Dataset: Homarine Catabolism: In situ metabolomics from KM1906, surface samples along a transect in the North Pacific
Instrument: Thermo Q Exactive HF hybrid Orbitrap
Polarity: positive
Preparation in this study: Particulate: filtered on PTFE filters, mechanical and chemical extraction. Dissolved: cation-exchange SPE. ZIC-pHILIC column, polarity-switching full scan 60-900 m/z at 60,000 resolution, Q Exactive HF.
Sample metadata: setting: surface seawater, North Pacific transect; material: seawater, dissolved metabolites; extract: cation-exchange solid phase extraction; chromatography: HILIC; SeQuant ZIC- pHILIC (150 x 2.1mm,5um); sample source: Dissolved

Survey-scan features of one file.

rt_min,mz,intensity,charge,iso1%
4.99,227.321,2.4e4,-,-
5.00,311.149,1.6e4,-,-
5.00,142.997,1.6e4,-,-
5.02,211.108,4.0e4,-,-
5.02,165.139,2.0e4,-,-
5.02,105.034,1.8e4,-,-
5.02,411.057,1.8e4,-,-
5.03,183.186,2.5e4,-,-
5.03,338.057,2.0e4,-,-
5.03,184.038,1.8e4,-,-
5.03,246.243,1.6e4,-,-
5.03,239.150,1.5e4,-,-
5.06,358.234,2.2e4,-,-
5.06,273.254,1.8e4,-,-
5.08,69.046,5.5e4,-,-
5.08,97.051,4.3e4,-,-
5.08,144.081,4.1e4,-,-
5.08,106.066,3.5e4,-,-
5.08,150.128,3.3e4,-,-
5.08,255.075,2.0e4,-,-
5.08,460.270,2.0e4,-,-
5.08,157.170,1.7e4,-,-
5.08,275.278,1.6e4,-,-
5.10,97.040,7.8e4,-,-
5.10,96.056,6.7e4,-,-
5.10,120.056,5.8e4,-,-
5.10,123.056,5.0e4,-,-
5.10,107.061,4.9e4,-,-
5.10,110.072,4.1e4,-,-
5.10,216.021,4.0e4,-,-
5.10,84.056,3.3e4,-,-
5.10,120.081,2.3e4,-,-
5.10,142.004,1.9e4,-,-
5.10,134.097,1.8e4,-,-
5.10,140.011,1.7e4,-,-
5.10,73.040,1.7e4,-,-
5.10,261.144,1.5e4,-,-
5.11,312.230,4.0e4,-,-
5.11,625.159,2.3e4,-,-
5.11,105.070,2.0e4,-,-
5.11,153.091,1.9e4,-,-
5.11,136.076,1.9e4,-,-
5.11,482.406,1.8e4,-,-
5.11,356.280,1.8e4,-,-
5.11,166.087,1.6e4,-,-
5.13,98.985,5.2e4,-,-
5.13,226.054,3.4e4,-,-
5.13,324.218,3.1e4,-,-
5.13,84.081,2.9e4,-,-
5.13,125.082,2.2e4,-,-
5.13,450.185,2.2e4,-,-
5.13,170.118,1.5e4,-,-
5.14,277.922,4.2e4,-,-
5.14,300.998,4.1e4,-,-
5.14,262.173,4.1e4,-,-
5.14,77.039,2.8e4,-,-
5.14,91.124,2.5e4,-,-
5.14,100.040,2.3e4,-,-
5.14,167.107,1.9e4,-,-
5.14,84.045,1.7e4,-,-
5.14,151.087,1.6e4,-,-
5.14,154.086,1.5e4,-,-
5.16,257.153,6.9e4,-,-
5.16,114.067,3.7e4,-,-
5.16,71.069,2.9e4,-,-
5.16,126.067,2.2e4,-,-
5.16,113.060,1.9e4,-,-
5.16,306.182,1.9e4,-,-
5.16,148.040,1.7e4,-,-
5.16,489.011,1.7e4,-,-
5.16,437.346,1.5e4,-,-
5.16,182.082,1.5e4,-,-
5.17,131.043,5.4e4,-,-
5.17,456.884,2.2e4,-,-
5.17,570.844,2.0e4,-,-
5.17,145.040,1.8e4,-,-
5.19,143.083,7.2e4,-,-
5.19,60.058,1.9e4,-,-
5.19,251.223,1.7e4,-,-
5.20,117.103,2.7e4,-,-
5.20,113.071,2.4e4,-,-
5.20,158.097,1.8e4,-,-
5.22,199.054,2.9e4,-,-
5.22,428.276,2.2e4,-,-
5.22,409.052,2.2e4,-,-
5.22,485.866,1.7e4,-,-
5.22,347.150,1.5e4,-,-
5.22,240.171,1.5e4,-,-
5.23,625.159,2.2e4,-,-
5.23,273.976,1.8e4,-,-
5.23,88.022,1.6e4,-,-
5.25,192.945,5.8e4,-,-
5.25,239.097,2.0e4,-,-
5.25,230.085,1.8e4,-,-
5.25,153.077,1.8e4,-,-
5.26,385.976,2.2e4,-,-
5.26,709.517,2.2e4,-,-
5.26,123.941,2.2e4,-,-
5.26,169.123,1.9e4,-,-
5.26,161.093,1.8e4,-,-
